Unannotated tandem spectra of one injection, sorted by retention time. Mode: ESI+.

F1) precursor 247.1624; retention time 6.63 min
91.9838;73
107.9658;40
124.0859;1000
148.0854;42
149.9575;62
163.9651;42
165.1089;81
182.9552;53
189.0538;53
206.1426;141

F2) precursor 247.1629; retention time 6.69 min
80.9426;41
124.0861;1000
125.0915;150
148.0856;78
163.9667;36
175.9842;42
189.1092;36
207.1358;41
222.8517;45
236.8906;66
241.8727;33

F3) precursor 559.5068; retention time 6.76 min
80.9468;116
138.9018;77
198.8605;52
252.1557;84
284.8119;59
342.7687;84
342.8238;57
352.9157;67
431.8920;77
443.1398;67
517.3984;54
548.6782;54
557.3852;114
559.5097;1000

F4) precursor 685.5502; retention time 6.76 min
82.9444;233
186.9974;274
206.8975;226
211.1002;233
276.8098;295
295.1579;206
317.1308;226
317.2019;493
318.2076;343
443.0125;226
466.7370;281
489.7338;253
551.0877;247
685.5566;1000

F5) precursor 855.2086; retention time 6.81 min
281.0512;62
298.0854;67
299.0700;42
355.0677;152
356.0588;73
371.0999;112
373.0972;45
399.9921;46
429.0741;42
579.1215;56
623.3577;50
817.2236;100
818.2348;42
855.2036;1000

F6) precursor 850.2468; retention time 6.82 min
207.0311;397
267.0014;328
281.0480;291
299.0657;571
341.0143;275
355.0670;1000
356.0663;566
357.0660;222
359.0339;502
371.1052;598
429.0933;423
430.0820;212
431.0904;254
445.1137;635

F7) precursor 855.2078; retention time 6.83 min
149.0426;48
282.0580;66
299.0600;42
355.0654;130
356.0700;50
371.1009;65
372.1035;65
373.0919;118
429.0900;56
445.1073;64
446.1288;42
448.1124;35
650.9470;35
855.2091;1000

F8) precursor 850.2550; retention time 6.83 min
192.1190;143
281.0477;386
299.0671;363
355.0683;799
356.0749;368
359.0321;278
360.0344;169
371.1015;1000
372.0959;151
373.1138;169
429.0900;230
431.0947;204
445.1167;270
447.1243;233

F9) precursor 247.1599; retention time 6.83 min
80.9469;59
82.9430;59
107.9679;37
124.0851;1000
125.0781;59
125.0945;107
133.0545;35
148.0858;184
165.0946;40
187.9382;38
190.8969;52
206.1510;93

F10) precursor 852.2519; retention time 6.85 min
184.0707;158
266.9998;185
285.0062;188
299.0618;301
355.0705;1000
356.0632;225
357.0675;368
371.0975;401
372.1148;155
373.0930;164
429.0861;392
445.1188;243
447.1255;170
813.0269;185

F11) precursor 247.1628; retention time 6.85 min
80.9465;247
124.0847;1000
135.9656;66
148.0848;64
165.1149;102
178.0902;44
189.1126;53
191.0313;77
198.9846;57
206.1309;62

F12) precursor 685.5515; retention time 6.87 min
102.0625;47
175.9465;47
256.8237;39
317.2064;305
318.2116;71
376.9034;41
441.3093;42
455.8158;42
488.7670;41
517.1707;51
554.8318;45
631.1170;46
682.3580;45
685.5537;1000

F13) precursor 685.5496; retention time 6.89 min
107.9661;50
245.8428;39
281.8475;71
317.2050;236
327.0123;40
357.2276;50
369.3523;43
410.0570;40
413.7806;40
500.6901;40
511.3022;47
514.7394;40
653.2744;46
685.5591;1000

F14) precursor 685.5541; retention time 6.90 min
154.8792;56
161.1285;52
232.1709;61
317.2042;440
318.2101;151
339.8108;54
360.2534;56
453.2124;56
487.2033;54
542.7451;75
558.9706;64
585.5109;52
682.4586;52
685.5561;1000

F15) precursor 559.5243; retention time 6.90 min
155.1023;84
158.9195;84
166.0178;79
221.0715;84
255.0511;81
305.9023;81
325.0277;84
325.3106;102
335.0067;109
337.1163;74
486.8584;76
503.8370;76
557.4496;81
559.5168;1000

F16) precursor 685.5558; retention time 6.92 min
158.9613;41
208.9153;36
231.7853;36
258.8134;86
265.1213;39
306.0098;32
317.2068;159
318.2076;86
364.0049;53
431.7866;39
560.9468;48
641.0414;37
683.4435;37
685.5529;1000

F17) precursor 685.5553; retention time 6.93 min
107.9665;45
165.9185;43
170.9642;41
255.1084;48
317.2066;417
318.2107;101
328.7300;43
367.3387;42
397.8056;40
462.6895;41
483.8363;63
569.4631;64
574.8545;58
685.5640;1000

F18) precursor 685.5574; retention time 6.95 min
174.0166;68
198.8597;67
200.8547;65
218.9138;55
286.9943;78
317.2079;418
324.7349;60
347.0273;57
441.9543;70
531.2874;58
596.9624;60
643.0456;60
662.5021;78
685.5532;1000

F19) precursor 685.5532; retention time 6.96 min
82.9436;32
136.0418;47
206.8876;32
266.8537;46
275.8841;43
317.2054;183
318.2083;72
330.8847;34
339.9256;34
384.6925;32
384.8880;36
626.0403;36
683.4238;46
685.5540;1000

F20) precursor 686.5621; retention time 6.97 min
188.0138;114
198.8607;109
262.8680;137
272.9676;98
280.9026;85
313.1292;93
317.2074;925
318.2040;148
389.0358;104
440.2918;91
484.7111;85
607.6495;91
683.4341;140
686.5557;1000

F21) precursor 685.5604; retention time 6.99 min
136.0496;28
182.9917;35
216.9229;36
295.1146;29
317.2084;302
328.8487;28
355.1405;43
508.7332;33
537.0055;36
557.0523;34
646.0091;28
650.8345;32
682.4955;33
685.5579;1000

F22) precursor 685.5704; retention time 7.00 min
80.9472;109
230.0717;115
317.2071;1000
318.2160;173
340.7378;147
365.1433;147
416.1105;115
432.6688;112
454.8801;119
476.9238;112
513.9319;160
566.7492;115
592.8740;183
682.3576;119

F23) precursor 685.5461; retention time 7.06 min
148.0317;45
203.0475;43
216.9184;115
226.9482;46
241.1088;45
266.8398;47
284.8896;65
317.2069;399
339.8015;46
468.7132;55
558.9783;66
584.2301;45
652.3342;47
685.5522;1000

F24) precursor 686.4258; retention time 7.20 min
213.0076;177
216.9204;340
313.9372;190
317.2064;1000
318.2110;344
337.0844;154
341.0135;158
372.0909;167
430.1007;195
458.9137;158
459.1416;172
485.8027;195
540.7999;167
569.3878;349

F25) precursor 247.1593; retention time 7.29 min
80.9467;325
83.0559;42
107.9647;44
124.0857;1000
124.1375;48
125.0684;52
125.0923;172
148.0845;98
165.1108;98
190.1090;32
191.1171;29
206.0058;45
206.1401;44

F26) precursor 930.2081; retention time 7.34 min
135.0002;151
225.0813;151
226.8735;151
226.9522;180
240.9665;180
268.9110;151
360.0380;151
372.1028;151
373.0889;217
549.7220;201
864.7894;151
911.1776;184
926.9607;146
930.2158;1000

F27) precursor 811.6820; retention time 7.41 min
132.9884;63
158.9622;67
184.0726;1000
185.0732;142
197.9189;57
216.9202;64
251.1230;57
252.8829;55
271.8887;64
402.8161;54
508.7228;60
661.9426;55
807.6419;113
811.6920;118

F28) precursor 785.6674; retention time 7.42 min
86.0973;140
156.9830;100
158.9655;129
184.0702;1000
185.0789;103
243.9395;181
257.8788;79
719.5933;87
781.5225;98
781.6176;170
782.5568;107
782.6145;146
783.6208;90
785.6572;395

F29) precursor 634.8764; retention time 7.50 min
151.0380;90
158.9589;117
226.9511;1000
238.8940;111
252.8723;102
292.9816;93
304.1300;96
362.9245;178
430.9223;334
492.7733;87
499.9171;135
568.9875;87
579.6982;102
595.0129;105

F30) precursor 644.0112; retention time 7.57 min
154.0954;85
196.8970;70
214.9181;235
217.1217;114
231.8071;104
315.8387;114
402.7778;95
423.0564;124
440.2475;70
442.8367;85
553.8310;75
587.9633;97
594.7137;73
644.0164;1000

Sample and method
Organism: Homo sapiens
Mass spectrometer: maXis
Study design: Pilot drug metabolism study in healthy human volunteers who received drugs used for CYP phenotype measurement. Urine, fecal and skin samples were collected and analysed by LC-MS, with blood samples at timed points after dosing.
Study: DrugMetabolism
Keywords: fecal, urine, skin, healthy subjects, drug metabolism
